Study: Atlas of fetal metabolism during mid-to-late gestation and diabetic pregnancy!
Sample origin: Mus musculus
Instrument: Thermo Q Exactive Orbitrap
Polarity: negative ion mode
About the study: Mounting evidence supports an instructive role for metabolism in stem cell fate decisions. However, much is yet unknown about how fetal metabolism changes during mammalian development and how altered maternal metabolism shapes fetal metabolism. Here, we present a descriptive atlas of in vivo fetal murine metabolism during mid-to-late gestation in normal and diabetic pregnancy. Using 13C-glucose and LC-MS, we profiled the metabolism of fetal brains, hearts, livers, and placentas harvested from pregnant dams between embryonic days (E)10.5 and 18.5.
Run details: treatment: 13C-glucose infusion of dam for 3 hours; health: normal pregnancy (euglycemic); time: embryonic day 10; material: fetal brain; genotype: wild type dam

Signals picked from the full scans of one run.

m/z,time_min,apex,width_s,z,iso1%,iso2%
225.032,5.13,5.4e4,31,-,-,-
367.133,5.13,5.3e4,16,-,-,-
368.071,5.13,3.7e4,16,-,-,-
367.116,5.13,3.6e4,44,-,-,-
185.020,5.13,3.2e4,25,-,-,-
632.170,5.13,3.0e4,116,1,47,-
337.087,5.13,2.8e4,25,-,-,-
242.042,5.13,2.4e4,19,-,-,-
320.009,5.13,2.4e4,19,-,-,-
193.035,5.13,2.3e4,37,-,-,-
141.065,5.13,2.2e4,19,-,-,-
184.953,5.13,2.1e4,19,-,-,-
271.063,5.13,2.0e4,28,-,-,-
204.078,5.13,2.0e4,16,-,-,-
221.117,5.13,1.7e4,25,-,-,-
336.077,5.13,1.6e4,13,-,-,-
230.102,5.13,1.5e4,19,-,-,-
182.954,5.19,7.2e4,189,-,-,-
403.110,5.19,7.0e4,19,-,-,-
303.010,5.19,6.7e4,31,-,-,-
433.120,5.19,6.0e4,16,-,-,-
136.039,5.19,5.0e4,28,-,-,-
167.033,5.19,4.6e4,31,-,-,-
80.973,5.19,4.5e4,28,-,-,-
373.052,5.19,4.1e4,16,-,-,-
434.158,5.19,4.1e4,31,-,-,-
459.172,5.19,3.5e4,16,-,-,-
344.073,5.19,3.4e4,13,-,-,-
380.987,5.19,2.7e4,28,-,-,-
265.056,5.19,2.7e4,28,-,-,-
224.081,5.19,2.2e4,125,-,-,-
302.014,5.19,2.1e4,25,-,-,-
217.107,5.19,2.1e4,53,-,-,-
347.035,5.19,1.3e4,13,-,-,-
221.018,5.24,2.5e5,35,-,-,-
293.113,5.24,2.1e5,31,1,20,-
157.024,5.24,1.9e5,35,-,-,-
389.047,5.24,1.2e5,25,1,14,-
373.001,5.24,1.2e5,32,-,-,-
420.125,5.24,1.0e5,28,1,14,-
199.005,5.24,1.0e5,25,-,-,-
390.078,5.24,7.7e4,22,-,-,-
199.044,5.24,5.6e4,38,-,-,-
158.027,5.24,4.7e4,32,-,-,-
198.962,5.24,4.7e4,13,-,-,-
172.990,5.24,2.0e4,25,-,-,-
199.060,5.24,2.0e4,44,-,-,-
407.066,5.24,1.9e4,19,-,-,-
199.051,5.24,1.9e4,22,-,-,-
219.076,5.24,1.8e4,34,-,-,-
264.159,5.24,1.6e4,38,-,-,-
112.998,5.24,1.4e4,38,-,-,-
422.141,5.24,1.4e4,19,-,-,-
410.123,5.29,2.3e5,28,-,-,-
421.062,5.29,1.5e5,25,1,12,-
113.034,5.29,5.3e4,35,-,-,-
317.017,5.29,4.2e4,22,-,-,-
388.079,5.29,3.7e4,28,-,-,-
443.044,5.29,2.7e4,19,-,-,-
159.030,5.29,2.3e4,28,-,-,-
154.049,5.29,2.2e4,25,-,-,-
236.992,5.29,2.2e4,22,-,-,-
194.028,5.29,2.1e4,31,-,-,-
493.156,5.29,1.9e4,16,-,-,-
77.013,5.29,1.7e4,34,-,-,-
191.011,5.34,1.5e5,38,-,-,-
191.045,5.34,1.1e5,35,-,-,-
413.044,5.34,7.4e4,22,-,-,-
129.033,5.34,5.6e4,25,-,-,-
363.104,5.34,4.8e4,28,-,-,-
265.008,5.34,4.3e4,35,-,-,-
127.075,5.34,3.4e4,138,-,-,-
399.049,5.34,3.3e4,16,-,-,-
182.929,5.34,2.3e4,34,-,-,-
199.075,5.34,2.0e4,19,-,-,-
109.039,5.34,2.0e4,28,-,-,-
610.167,5.34,1.7e4,13,-,-,-
414.123,5.34,1.5e4,16,-,-,-
391.030,5.39,1.7e5,19,1,11,-
191.009,5.39,1.5e5,38,-,-,-
190.988,5.39,1.1e5,31,-,-,-
363.072,5.39,9.5e4,25,-,-,-
402.105,5.39,6.8e4,28,-,-,-
187.059,5.39,6.3e4,41,-,-,-
191.036,5.39,5.7e4,25,-,-,-
191.006,5.39,5.3e4,38,-,-,-
405.026,5.39,5.0e4,16,-,-,-
129.021,5.39,4.4e4,28,-,-,-
261.004,5.39,4.3e4,28,-,-,-
191.055,5.39,4.1e4,22,-,-,-
390.034,5.39,3.9e4,16,-,-,-
199.110,5.39,3.7e4,35,-,-,-
365.034,5.39,3.6e4,54,-,-,-
191.052,5.39,3.4e4,41,-,-,-
442.121,5.39,3.4e4,19,-,-,-
191.004,5.39,3.4e4,25,-,-,-
381.029,5.39,3.2e4,22,-,-,-
116.077,5.39,3.1e4,94,-,-,-
194.028,5.39,2.9e4,22,-,-,-
190.998,5.39,2.8e4,25,-,-,-
